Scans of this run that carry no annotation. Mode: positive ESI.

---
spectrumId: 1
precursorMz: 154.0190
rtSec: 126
mz_values: [65.0438,72.9339,72.9411,78.0319,80.0466,81.0539,82.0656,92.0466,92.0556,94.0254,108.0450,109.0526,109.0599,110.0570,110.0637,111.0646,122.0184,128.0504,137.0282,139.0945,139.1014]
intensity_values: [3.6,3.4,4.5,7.9,4.0,3.3,3.5,3.2,7.6,3.7,100.0,10.8,3.8,8.0,3.4,4.4,5.9,3.3,3.9,3.1,7.5]

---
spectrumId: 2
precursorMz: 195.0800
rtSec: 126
mz_values: [77.0383,80.0432,80.0494,80.0547,93.0739,105.0686,107.0695,107.0773,108.0468,108.0803,110.0648,113.0469,117.0607,118.9289,121.0661,122.0636,122.0958,123.0721,134.0849,135.1068,136.0737,148.0426,149.0720,149.1181,150.0908,150.1133,154.0450,160.1055,160.1161,166.0841,177.0966,178.0833,178.0901,178.1206,180.1023,181.1102]
intensity_values: [20.2,12.2,25.0,10.8,12.5,19.5,11.9,12.8,13.8,17.9,10.2,12.2,57.2,16.3,17.6,23.1,12.8,22.1,11.5,14.7,24.7,10.6,10.2,16.3,100.0,11.5,17.0,12.5,22.8,19.2,11.5,11.7,25.7,22.0,32.7,25.3]

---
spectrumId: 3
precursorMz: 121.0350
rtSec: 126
mz_values: [51.0248,65.0376,77.0385,78.0362,78.0428,78.0499,79.0535,79.0622,80.0502,80.0638,81.0687,81.0765,91.0529,92.0465,92.0560,93.0581,103.0532,105.0577,106.0668,106.0731,107.0489,107.0558,107.0692,107.0764,117.0577]
intensity_values: [3.5,6.5,100.0,8.4,59.2,63.1,43.3,6.3,3.3,6.5,4.0,3.2,59.5,3.3,18.1,3.6,4.3,8.2,80.0,24.9,12.2,6.4,17.3,21.9,4.3]

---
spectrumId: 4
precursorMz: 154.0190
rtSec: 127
mz_values: [67.0438,70.0271,72.9364,78.0345,79.0395,80.0463,80.0564,81.0414,82.0653,90.0393,91.0542,92.0453,92.0501,93.0526,94.0304,95.0363,96.0770,108.0452,108.0529,110.0620,111.0360,112.1222,122.0258,136.0376,137.0519]
intensity_values: [6.0,3.4,6.0,3.1,3.9,9.0,4.6,6.2,5.2,4.6,3.4,11.1,16.8,3.3,4.0,5.1,3.2,100.0,20.5,39.0,4.6,4.1,3.7,11.6,6.1]

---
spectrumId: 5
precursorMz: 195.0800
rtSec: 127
mz_values: [77.0369,79.0585,80.0493,91.0520,92.0478,95.0134,105.0675,106.0465,107.0534,107.0703,108.0451,108.0515,108.0793,108.0844,121.0868,123.0658,123.0940,124.0744,130.0651,131.0723,134.0952,135.0918,136.0454,136.0796,148.1200,149.0854,150.0638,150.0885,163.1002,168.1103,178.0873,178.0968,178.1208,178.1313,181.1096,195.0798]
intensity_values: [13.0,14.9,19.4,11.0,11.8,14.7,11.8,11.6,9.5,18.8,70.6,21.2,10.4,28.2,24.0,13.0,9.8,13.6,28.6,19.1,11.6,9.5,13.9,10.7,15.3,22.0,22.5,100.0,11.3,11.3,35.8,9.8,23.1,43.1,13.0,14.7]

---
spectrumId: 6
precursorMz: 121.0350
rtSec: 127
mz_values: [50.0206,51.0193,77.0390,78.0461,78.0505,79.0494,79.0545,91.0542,92.0580,93.0348,106.0626,106.0706,107.0741]
intensity_values: [3.9,4.3,67.8,100.0,30.5,6.7,24.8,40.0,5.3,4.1,29.2,27.4,27.1]

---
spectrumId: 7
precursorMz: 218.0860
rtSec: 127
mz_values: [88.0729,111.0819,116.0549,119.0657,120.0780,121.0332,123.0785,141.0063,144.0793,145.0861,146.0656,146.0971,158.0965,159.1036,160.1071,160.1171,161.0932,161.9768,163.0623,172.0395,172.1112,172.1190,174.1251,175.1364,176.1073,201.0469,218.0900]
intensity_values: [3.7,4.1,4.6,3.6,7.9,3.8,4.4,3.5,11.2,8.4,4.5,4.1,63.3,100.0,6.8,4.7,4.2,3.2,3.2,3.8,15.0,4.7,18.5,4.6,12.2,3.5,3.6]

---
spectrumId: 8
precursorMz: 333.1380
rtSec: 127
mz_values: [112.1186,120.0799,121.0698,129.1015,136.0568,172.9951,174.0946,201.9830,248.1413,248.1585,253.0608,271.0278,274.1180,275.1190,275.1269,287.1129,316.1443,317.1328]
intensity_values: [3.3,3.5,3.4,4.7,3.2,5.1,3.3,3.1,9.1,9.6,3.1,3.9,100.0,12.5,5.8,3.9,24.9,3.9]

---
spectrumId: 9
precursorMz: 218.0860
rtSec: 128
mz_values: [72.0466,85.0470,88.0386,89.0387,91.0590,92.0500,98.1030,100.0005,115.0563,116.0475,117.0591,121.0435,121.0970,130.0627,132.0531,137.0752,141.0096,142.0829,142.9120,144.0826,145.0843,146.0967,158.0935,158.1049,159.1023,159.1106,160.1086,165.9261,172.0810,173.1209,174.1268,174.1362,175.1348,189.0747,201.0424,203.0918]
intensity_values: [3.9,7.7,6.3,3.7,4.4,4.6,4.3,4.7,3.7,6.5,3.9,5.7,4.2,3.9,5.2,6.3,22.5,4.6,6.2,5.9,4.4,8.5,31.8,26.9,100.0,43.4,29.4,3.9,5.5,3.9,19.8,5.5,8.9,9.5,15.5,6.2]

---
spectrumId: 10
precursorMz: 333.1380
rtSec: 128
mz_values: [83.0494,95.0561,114.0969,115.0438,115.0988,116.1115,120.0831,122.0738,144.0855,166.0407,171.0597,176.0214,193.0230,194.1006,217.0987,237.0845,244.0961,248.1350,249.1329,249.1481,264.1450,274.1169,274.1362,275.1216,275.1327,287.1230,293.0865,311.1470,316.1433]
intensity_values: [3.1,4.8,3.7,4.5,5.1,5.4,3.4,3.1,3.2,4.6,4.6,3.4,3.6,6.1,11.9,3.3,3.2,9.6,3.0,6.2,3.0,100.0,13.7,8.9,5.6,4.9,4.4,3.0,23.2]

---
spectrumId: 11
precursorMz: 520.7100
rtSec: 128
mz_values: [84.0395,84.0486,115.0866,121.0671,126.0527,126.0589,133.0932,138.0571,144.0638,161.0928,168.0646,169.0725,186.0741,199.1456,204.0865,205.0921,216.1529,239.1080,244.1246,245.0317,316.1167,325.1179,327.1743,342.1255,342.1442,349.0304,373.1726,392.0879,398.2122,412.7147,414.1744,416.2164,456.2187,474.2166,504.1769,505.2653]
intensity_values: [4.8,5.6,6.9,7.7,34.5,10.2,5.7,100.0,5.5,7.9,8.1,5.1,10.5,5.7,12.1,9.5,4.7,5.2,8.2,4.4,7.0,11.8,4.4,7.9,6.9,6.4,10.9,5.1,5.3,4.9,7.0,5.6,10.7,10.0,14.7,6.4]

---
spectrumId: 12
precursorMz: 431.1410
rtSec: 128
mz_values: [107.0513,108.0511,130.0958,133.0744,145.0628,146.0413,147.0787,163.0741,169.0605,177.0900,188.0784,191.0849,193.0691,201.0914,214.1235,214.1444,215.1443,215.1515,216.1112,222.0429,224.0240,232.0075,232.1543,233.1487,233.1605,245.0578,245.0786,245.1117,248.1140,251.1026,252.0900,258.0520,291.3296,383.1792,414.1389,415.2251]
intensity_values: [60.3,6.2,10.5,8.6,17.6,24.4,5.1,17.3,8.6,6.9,12.3,4.6,6.8,4.5,5.1,85.0,4.8,9.5,8.2,5.2,5.4,6.6,100.0,9.0,14.9,17.7,20.8,4.5,5.1,6.0,4.5,4.6,5.9,5.1,6.3,4.8]

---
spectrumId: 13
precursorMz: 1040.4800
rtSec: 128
mz_values: [416.2112,465.1123,564.5587,623.2522,634.3054,652.3009,694.2941,738.4141,741.3044,741.3291,742.2863,742.3180,742.3630,743.3378,751.0767,760.6909,762.2505,767.9917,785.3363,801.3481,802.3553,802.3793,819.3751,820.3754,821.3889,837.3461,837.3835,838.3856,843.2343,933.4339,950.2407,987.5585,1022.3090,1022.4600,1023.4600,1024.4678]
intensity_values: [6.5,5.0,4.7,6.0,51.6,5.0,17.8,9.9,5.2,6.3,5.8,14.1,9.7,5.2,6.5,6.0,5.2,8.9,5.5,5.8,4.7,5.2,14.9,14.4,11.3,10.7,16.2,4.7,4.7,5.2,5.2,8.6,8.9,100.0,38.5,6.3]

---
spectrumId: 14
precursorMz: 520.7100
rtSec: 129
mz_values: [84.0448,116.0252,121.0637,126.0575,133.1063,138.0557,144.0656,145.0701,168.0687,183.1156,185.0897,186.0784,187.0914,204.0882,204.0983,211.1064,213.0920,214.0954,217.0771,244.1250,268.1172,270.1174,291.0758,310.1402,315.1253,342.1338,364.0789,373.1659,373.1826,389.1813,412.1164,456.2057,466.2042,474.2048,474.2245,502.2184]
intensity_values: [10.9,3.6,4.5,72.5,7.2,100.0,8.4,5.7,40.2,3.8,3.6,22.1,5.0,20.5,4.7,4.2,4.9,4.0,5.2,13.4,6.3,7.6,6.2,23.4,6.1,3.9,6.5,14.8,4.4,4.2,3.7,5.8,4.1,12.0,8.5,5.4]

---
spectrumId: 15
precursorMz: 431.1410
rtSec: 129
mz_values: [85.0329,107.0491,119.0980,125.1123,134.0427,145.0603,145.0932,146.0431,158.1178,163.0776,171.1506,185.1346,209.1349,214.1449,214.1572,215.1488,227.0666,232.1556,233.1626,251.0991,251.1114,252.0805,268.0861,268.9743,277.0551,297.0452,300.1130,302.1138,305.0453,318.1833,326.2050,332.1398,345.0400,371.1786,377.1130,431.1385]
intensity_values: [4.1,36.9,4.0,6.3,4.9,23.7,4.1,4.8,6.4,10.8,3.6,4.0,4.8,48.5,12.0,7.6,3.6,100.0,4.9,5.2,8.2,3.7,3.6,4.9,4.1,6.1,4.7,4.1,3.7,3.6,5.2,5.5,6.4,3.6,4.1,3.7]

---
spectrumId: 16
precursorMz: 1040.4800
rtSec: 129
mz_values: [298.7974,509.0942,536.2884,545.2395,634.2764,634.3090,635.2960,659.2753,723.3349,730.3129,741.3271,742.3030,742.3434,751.1335,757.2379,762.2159,767.2783,784.0810,801.3525,801.3813,802.3602,802.3793,813.8871,819.3700,820.3856,831.0508,837.3840,837.4125,838.3769,846.2552,882.3707,933.4146,952.4191,967.6283,1022.4466,1023.4619]
intensity_values: [5.3,4.7,7.1,5.7,10.6,87.5,12.1,6.7,7.8,8.8,7.8,6.1,17.8,14.3,8.6,5.5,16.5,5.7,13.8,13.1,6.9,13.0,4.9,41.0,7.6,5.9,24.2,13.5,19.6,5.9,8.0,6.1,11.2,7.6,100.0,76.2]

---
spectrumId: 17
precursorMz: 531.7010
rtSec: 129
mz_values: [96.0465,121.0677,126.0538,130.1045,138.0564,144.0653,151.0938,158.1168,185.1665,186.0721,186.0834,190.0398,204.0847,206.0980,211.1013,215.1382,220.1136,237.0905,239.1003,243.8232,257.0817,304.0421,317.0823,340.1186,364.0931,367.1652,395.1427,420.1746,425.1084,441.1941,482.1531,486.9926,487.2382,498.1719,516.2201,526.1945]
intensity_values: [6.4,6.4,15.8,6.0,100.0,6.5,3.8,4.8,3.7,8.6,3.7,4.8,15.6,9.5,3.6,6.0,3.6,4.3,3.6,3.4,5.1,5.1,6.1,4.3,8.1,10.7,6.7,3.7,4.7,5.3,4.0,5.7,4.0,9.2,4.4,3.8]

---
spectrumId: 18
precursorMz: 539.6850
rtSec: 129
mz_values: [125.0729,126.0561,138.0516,138.0602,144.0663,144.0717,146.0874,162.0640,168.0663,186.0733,204.0858,205.1002,221.1051,229.1395,251.1072,258.1225,259.1501,301.1050,301.1156,305.1133,312.0452,337.1290,337.1419,343.1431,403.0961,406.1701,417.1428,429.6721,446.4037,476.1229,476.9159,495.6959,512.1752,514.1810,530.6983]
intensity_values: [10.1,37.6,57.8,78.1,32.2,15.4,15.5,14.6,22.3,21.8,100.0,16.1,11.4,34.8,9.2,17.4,13.0,41.7,33.7,10.1,9.8,29.8,11.1,20.9,10.4,33.5,17.1,13.6,16.8,9.2,9.5,11.4,18.7,22.8,9.5]

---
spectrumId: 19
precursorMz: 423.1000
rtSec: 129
mz_values: [86.1004,110.0693,123.0816,144.0630,144.0697,149.0960,152.0476,162.9922,170.0983,178.1098,178.1236,179.0543,183.1141,191.0578,193.0987,207.0838,213.0979,222.0073,226.1328,226.1498,231.0852,238.0896,244.1535,245.0681,258.1349,259.1407,261.0946,262.1679,267.1066,269.0781,277.0796,305.1980,339.1761,405.1322,406.1967,406.2125]
intensity_values: [4.4,4.4,8.4,3.9,7.3,3.8,4.5,4.5,4.2,6.3,3.8,3.8,4.7,4.8,6.5,3.8,4.4,5.0,3.8,19.3,5.4,5.7,100.0,4.2,4.5,8.0,5.3,15.0,9.5,5.7,3.9,5.3,5.3,3.9,27.4,26.8]

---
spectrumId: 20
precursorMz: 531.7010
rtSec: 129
mz_values: [84.0497,96.0486,126.0582,127.0382,130.0682,138.0559,139.0540,144.0701,151.0446,165.0949,200.9835,204.0862,205.0921,222.0967,241.0121,242.0297,246.1432,286.1406,299.0678,299.1350,329.1539,339.0083,341.0885,347.0424,355.1356,358.0107,381.1983,403.0823,403.6523,426.0873,468.2798,475.2195,487.2494,496.1915,498.1765,528.0324]
intensity_values: [4.3,4.7,29.6,4.2,4.2,100.0,4.7,6.2,6.2,6.6,5.5,7.3,5.7,6.8,4.2,4.8,6.6,4.2,4.3,5.0,5.9,4.0,5.0,4.0,4.3,4.2,4.2,9.0,6.6,7.1,11.1,5.2,4.3,10.9,4.2,5.7]

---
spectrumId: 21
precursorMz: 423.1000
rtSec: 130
mz_values: [112.1127,120.0796,121.0603,159.1226,162.0820,174.0685,175.0503,221.9797,224.1425,225.0980,226.1446,239.0514,239.0708,241.0672,244.1537,246.0976,250.0730,258.1484,263.1052,280.1740,284.0502,287.2711,304.1734,311.1014,329.0771,335.1231,337.1630,349.0192,349.1165,363.1684,379.1665,388.1912,389.0692,405.1255,406.2059,423.1035]
intensity_values: [6.0,9.7,5.8,13.2,8.8,10.7,9.0,7.9,7.0,6.5,27.2,6.0,6.5,9.0,100.0,10.4,6.5,21.1,7.2,6.7,7.0,6.5,6.7,17.9,7.2,7.0,13.2,6.3,6.0,11.8,7.2,15.8,9.7,9.5,73.7,12.0]

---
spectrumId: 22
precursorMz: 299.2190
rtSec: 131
mz_values: [55.0556,83.0838,83.0909,100.1112,101.1117,101.1166,102.0577,110.0614,124.1212,135.0454,138.0550,140.0836,142.1029,180.0892,182.1362,200.1454,213.0009,242.0994,282.1238]
intensity_values: [4.9,11.4,14.2,100.0,6.0,4.8,3.3,4.0,3.5,3.8,4.7,3.4,15.3,5.7,30.1,58.5,3.6,3.3,3.4]

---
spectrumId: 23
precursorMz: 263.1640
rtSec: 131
mz_values: [56.0520,72.0422,72.0472,77.0419,96.0773,96.0847,97.0571,98.0956,107.0931,112.1133,114.0900,123.0886,130.0854,130.0920,131.0828,131.0951,138.1204,139.1326,145.0583,146.0964,156.1362,156.1480,157.1415,158.9902,159.0719,164.0770,174.1480,175.1577,177.0750,191.1082,216.0931,222.1258,222.1373,223.1367,231.0405,245.1521]
intensity_values: [6.9,8.7,5.0,7.4,8.9,9.4,5.8,32.0,4.8,14.1,31.7,5.1,38.9,38.1,8.2,4.8,5.7,6.7,13.7,7.5,39.0,18.0,9.1,5.7,5.1,5.7,59.4,7.6,6.7,6.5,7.6,100.0,20.2,8.9,9.1,12.2]

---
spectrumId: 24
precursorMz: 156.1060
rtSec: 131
mz_values: [55.0542,69.0345,74.0543,74.0593,83.0151,83.0903,83.0952,84.0849,89.0400,93.0305,93.0388,93.0751,94.0657,95.0463,97.0708,102.0476,110.0733,111.0438,115.0497,115.0559,119.9066,120.0009,121.0881,126.1286,128.0649,129.0632,130.0625,130.0688,139.0436,141.0757]
intensity_values: [11.8,6.8,6.5,5.6,5.3,19.1,22.6,12.1,10.6,5.6,10.3,7.7,8.0,5.6,18.3,5.3,12.4,100.0,6.9,7.4,8.6,5.3,5.3,5.3,5.9,10.6,9.7,7.1,8.6,10.9]

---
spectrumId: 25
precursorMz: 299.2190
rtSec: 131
mz_values: [77.0435,83.0872,97.0751,100.1120,101.1160,102.0667,107.0501,137.9794,142.1037,152.1169,159.0089,176.0745,182.1309,182.1401,195.1185,200.1456,201.1497,282.1092]
intensity_values: [3.5,14.9,3.3,100.0,7.6,3.5,4.6,3.3,7.5,3.1,3.2,3.4,13.7,11.3,3.7,33.1,6.1,3.9]

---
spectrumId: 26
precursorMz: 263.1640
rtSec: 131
mz_values: [72.0477,81.0611,81.0793,94.0675,96.0812,98.0934,98.1012,99.0959,107.0472,112.0434,114.0914,120.0874,128.1419,128.9712,130.0460,130.0549,130.0808,130.0934,130.1219,150.0616,151.0520,156.1379,157.1398,162.1395,174.1502,175.1486,185.1395,190.0635,201.0715,204.0845,218.1585,222.1279,245.1544]
intensity_values: [4.0,3.4,3.6,4.5,4.5,13.7,21.0,3.6,4.1,3.6,7.8,3.6,3.1,4.2,8.6,7.1,10.0,24.2,4.1,3.6,3.0,25.7,3.3,5.2,51.9,7.6,4.6,3.9,3.1,4.2,3.6,100.0,4.9]

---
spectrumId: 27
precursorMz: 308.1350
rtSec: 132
mz_values: [69.0707,82.0692,84.0774,94.0654,95.0540,98.0998,101.0236,106.0501,110.0999,117.0367,119.0846,127.0751,130.0650,145.0761,146.0433,147.0836,147.0943,147.1012,149.1019,153.0748,159.0642,160.0699,163.1053,171.0963,174.0903,176.1434,184.0676,193.0952,210.0654,216.1466,248.1148,263.0637,268.1162,272.1268,273.1315,290.1638]
intensity_values: [7.2,8.5,8.9,7.9,11.4,11.6,100.0,7.2,13.5,8.9,17.0,11.4,8.7,13.8,7.4,7.2,9.5,9.2,8.9,7.4,33.8,14.4,10.0,6.8,10.3,35.5,10.0,8.1,9.8,11.4,12.0,8.5,8.5,8.3,18.1,7.0]

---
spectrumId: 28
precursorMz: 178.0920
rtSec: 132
mz_values: [68.0120,91.0521,91.0586,94.0647,96.9435,96.9627,105.0689,107.0756,108.0701,108.0776,108.0859,117.0546,118.0654,120.0813,121.0898,122.0306,122.0890,122.1054,130.0688,134.0575,134.0956,134.1067,135.0700,135.1056,136.1078,143.1289,144.0774,145.0852,150.0862,150.0971,150.1045,151.0995,160.1151,161.0513,161.0969,164.0690]
intensity_values: [6.4,6.2,29.3,15.3,6.5,8.4,15.9,22.8,7.4,12.4,11.5,6.8,4.8,36.5,88.1,6.7,6.7,10.8,11.8,5.1,100.0,26.0,8.3,96.2,22.8,5.6,6.1,9.7,17.4,9.6,5.9,6.7,37.0,6.4,13.7,8.9]

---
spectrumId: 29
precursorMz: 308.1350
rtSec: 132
mz_values: [77.0398,86.0978,96.0841,101.0227,101.0282,111.0586,130.0725,141.0545,145.0771,148.1192,154.0482,159.0653,159.0764,161.0710,167.0551,168.0994,174.1468,174.1609,178.0629,180.0634,181.0928,200.0712,204.1484,209.0904,217.1184,223.0597,227.1100,227.1566,245.0993,250.1526,262.1185,263.1452,267.1285,277.9930,287.1122,291.1617]
intensity_values: [8.7,9.1,9.1,27.9,25.6,7.2,16.6,16.9,13.0,10.8,7.9,100.0,41.1,11.1,6.5,6.3,9.6,13.0,6.7,7.2,7.0,11.1,17.8,12.0,12.8,7.0,10.4,6.0,7.2,7.2,10.1,8.7,17.8,6.5,6.3,6.0]

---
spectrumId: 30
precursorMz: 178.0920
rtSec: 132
mz_values: [79.0566,90.0486,91.0554,92.0515,96.9667,105.0657,106.0652,107.0691,107.0742,108.0880,117.0545,117.0603,119.0551,119.0870,120.0813,121.0865,121.0927,121.1005,122.0696,130.0722,131.0704,134.0955,135.0963,135.1049,136.0760,136.1198,144.0794,145.0895,148.0765,150.0899,160.0808,160.1145,161.1010,162.0869,163.0845,178.0952]
intensity_values: [9.4,5.2,15.0,6.4,5.0,6.6,7.2,6.1,6.7,5.2,9.9,13.3,5.9,5.5,57.9,64.4,46.0,18.4,6.3,8.8,8.0,100.0,10.1,55.9,23.8,12.5,7.2,11.9,6.3,7.7,7.2,9.1,5.2,6.4,5.8,9.1]

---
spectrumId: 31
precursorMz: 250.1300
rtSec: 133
mz_values: [87.0262,98.0986,98.1043,99.0546,101.0604,102.0609,107.0519,108.0812,111.9880,116.1067,117.0702,118.9086,120.0781,121.0851,124.0375,131.0492,136.0757,137.0905,138.1320,145.0655,152.0703,156.1381,158.0960,159.1072,168.0316,169.1103,174.1507,178.0886,187.0953,188.1304,232.1466]
intensity_values: [4.3,16.7,4.0,3.8,100.0,3.3,54.8,3.8,3.2,13.1,5.2,4.5,4.6,3.1,4.2,4.8,3.3,3.4,3.1,8.5,4.2,10.8,5.5,3.6,7.3,3.1,7.9,3.7,4.8,3.3,6.2]

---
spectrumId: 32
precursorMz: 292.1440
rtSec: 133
mz_values: [73.0315,79.0550,81.0723,93.0756,96.0930,98.0960,99.1001,101.0184,101.0231,108.0836,114.0929,116.1048,116.1103,119.0498,122.0633,123.1295,131.0921,135.9568,138.1278,141.0564,147.0309,147.0437,147.0521,156.1390,156.1474,157.1394,159.0628,166.0925,174.1162,174.1283,174.1505,191.1000,193.1062,220.7440,238.0049,275.1716]
intensity_values: [7.6,5.6,11.8,5.8,6.9,62.2,22.2,28.6,73.7,6.0,13.4,26.0,12.4,7.4,6.7,6.5,6.2,6.9,7.1,12.7,13.6,36.3,17.2,67.4,20.0,12.2,50.8,5.8,5.6,10.3,100.0,7.3,6.4,11.4,6.2,6.7]

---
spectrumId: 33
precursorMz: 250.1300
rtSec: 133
mz_values: [69.0734,77.0383,79.0601,81.0687,82.0373,95.0594,95.0884,98.0942,98.0985,99.0583,101.0562,101.0622,102.0620,107.0458,107.0538,107.0588,114.0967,116.1059,119.0861,122.0834,140.9565,146.0615,146.0957,148.0731,152.0698,156.1372,156.1491,165.1099,167.0951,168.0295,174.1506,186.1328,187.0863,193.0446,204.1353,234.0793]
intensity_values: [4.1,11.3,5.7,4.7,8.6,4.6,4.4,13.2,7.5,6.3,40.6,100.0,4.3,41.1,32.6,13.2,5.1,6.8,6.6,4.8,4.8,8.7,5.1,6.9,6.9,19.7,12.2,5.3,4.9,13.3,17.8,5.4,4.2,5.3,7.3,4.3]

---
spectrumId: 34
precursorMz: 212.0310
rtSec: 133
mz_values: [69.0328,84.9675,91.0519,97.0423,98.0966,98.9724,98.9780,98.9850,99.0537,108.0473,110.9735,111.0190,112.9988,113.0587,120.0106,123.0570,125.1254,126.0941,126.9729,130.9646,136.0618,136.0680,136.0773,138.0895,139.0986,142.0053,144.0977,149.0824,150.0898,150.0997,152.1062,157.0808,161.0904,174.0922,177.1178,192.0601]
intensity_values: [9.5,9.5,9.1,11.4,21.4,23.8,100.0,20.2,30.9,12.3,12.3,17.0,18.1,10.4,27.0,10.1,9.8,12.0,12.6,12.3,18.8,9.2,15.8,12.9,16.4,8.5,11.4,11.3,15.9,11.4,10.7,11.7,9.1,8.5,8.8,9.5]

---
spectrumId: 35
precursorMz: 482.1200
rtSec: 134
mz_values: [78.0389,130.0501,131.0446,139.0428,145.0625,160.0076,162.0219,173.0274,177.0337,178.0296,178.0398,179.0365,181.0646,187.0426,188.0398,201.0204,215.0374,233.0488,247.0689,247.0871,260.0581,285.0608,318.0646,353.1063,407.1100]
intensity_values: [3.0,6.2,8.0,5.5,5.1,32.9,3.5,3.7,100.0,5.4,7.5,3.2,7.3,12.8,11.5,7.2,23.9,33.9,6.2,3.3,4.9,3.8,9.0,10.5,11.0]

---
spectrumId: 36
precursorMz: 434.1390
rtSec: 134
mz_values: [96.0438,96.0515,116.0732,140.0392,176.0588,176.0679,178.1240,179.1241,236.0882,252.1234,258.1247,258.1354,258.1476,274.1612,276.1502,286.1334,300.1454,318.1545,319.1272,327.0735,356.1265,358.2012,398.1443,416.1557,417.1672]
intensity_values: [15.9,15.9,3.3,10.8,4.2,3.9,20.8,5.0,5.1,4.3,3.2,6.9,5.0,3.2,4.0,3.0,8.6,3.5,3.1,4.0,3.6,3.5,26.3,100.0,14.3]

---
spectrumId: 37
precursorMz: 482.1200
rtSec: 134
mz_values: [130.0500,139.0391,145.0615,160.0080,162.0231,173.0274,177.0330,178.0373,187.0377,187.0467,214.0493,215.0373,233.0467,234.0514,243.0445,247.0722,247.0847,258.0386,260.0584,318.0714,335.0917,353.1000,407.1121]
intensity_values: [5.6,4.9,4.8,29.7,6.7,4.6,100.0,3.2,4.4,7.9,4.8,20.1,34.5,4.4,5.8,3.6,8.3,4.7,3.2,3.9,3.8,14.0,22.3]

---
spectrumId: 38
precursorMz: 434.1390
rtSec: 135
mz_values: [83.0889,96.0445,112.1127,113.0253,117.0219,130.0494,137.0696,140.0298,140.0422,141.0202,142.1277,152.1138,158.0504,176.0580,177.0980,178.1239,199.1547,204.0549,222.1273,227.0690,238.1013,240.1211,258.1255,258.1490,268.1202,282.1522,300.1422,304.1525,318.1539,318.1713,334.0767,398.1449,399.1564,416.1564,417.1570,417.1785]
intensity_values: [3.9,18.5,6.6,8.5,5.4,4.8,7.0,4.3,7.8,9.8,3.9,3.8,13.7,6.7,5.7,70.8,4.0,12.5,5.1,3.6,5.3,5.3,5.2,3.6,5.0,3.3,8.8,9.5,3.7,5.5,3.5,56.8,3.9,100.0,21.5,5.2]

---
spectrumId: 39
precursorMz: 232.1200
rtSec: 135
mz_values: [70.0678,81.0719,85.0256,85.0316,85.0858,96.0850,98.0911,98.0975,98.1046,98.9727,99.0043,99.0461,99.1012,101.0561,101.0657,104.0550,105.0623,105.9687,114.0570,114.0976,116.1075,131.9229,132.0647,144.0461,144.0795,145.0913,145.0988,146.0416,147.1021,154.1263,156.0984,157.0865,187.0884,214.0686,214.1523,216.0667]
intensity_values: [8.3,18.1,11.7,13.9,17.0,28.1,28.2,100.0,38.9,15.5,10.2,72.3,9.7,12.0,10.2,16.7,10.0,8.2,17.6,7.9,48.9,17.9,11.1,8.2,8.8,9.7,10.9,7.9,14.9,17.9,8.5,12.9,8.2,11.4,23.7,17.6]

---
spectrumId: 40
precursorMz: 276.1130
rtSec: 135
mz_values: [69.0333,83.0207,85.0263,85.0311,96.0454,97.0294,97.0368,97.0710,98.0915,98.0970,101.0231,115.0395,116.0431,120.0792,135.0944,145.0223,148.9074,150.1355,158.0426,158.0524,158.1273,159.0881,169.1034,172.1307,176.0542,193.1726,214.0181,230.1505,231.0807,240.1149,240.1220,258.1301,258.1434,259.1161,259.1257,259.1461]
intensity_values: [12.3,12.7,19.5,15.7,12.6,63.4,11.2,10.4,10.0,11.4,10.7,25.0,11.6,14.8,17.2,11.4,9.3,11.6,41.2,100.0,12.5,10.5,10.7,10.9,47.3,9.5,11.4,11.6,26.0,11.9,30.4,46.4,39.7,10.1,17.1,16.9]

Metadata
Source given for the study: cover crops
Preparation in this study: Root exudates analyzed by UPLC coupled to Xevo G2-XS Q-TOF mass spectrometer in fast DDA mode.
Study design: Root exudates of about 19 cover crop species were profiled by untapped LC-MS/MS in data-dependent acquisition mode. Each species has about three replicates, alongside pooled QC and blank samples. The design supports comparing exudate profiles between species.
Sample: material: root exudate
Title: CoverCrop RootExudates LCMS/MS DDA
MassIVE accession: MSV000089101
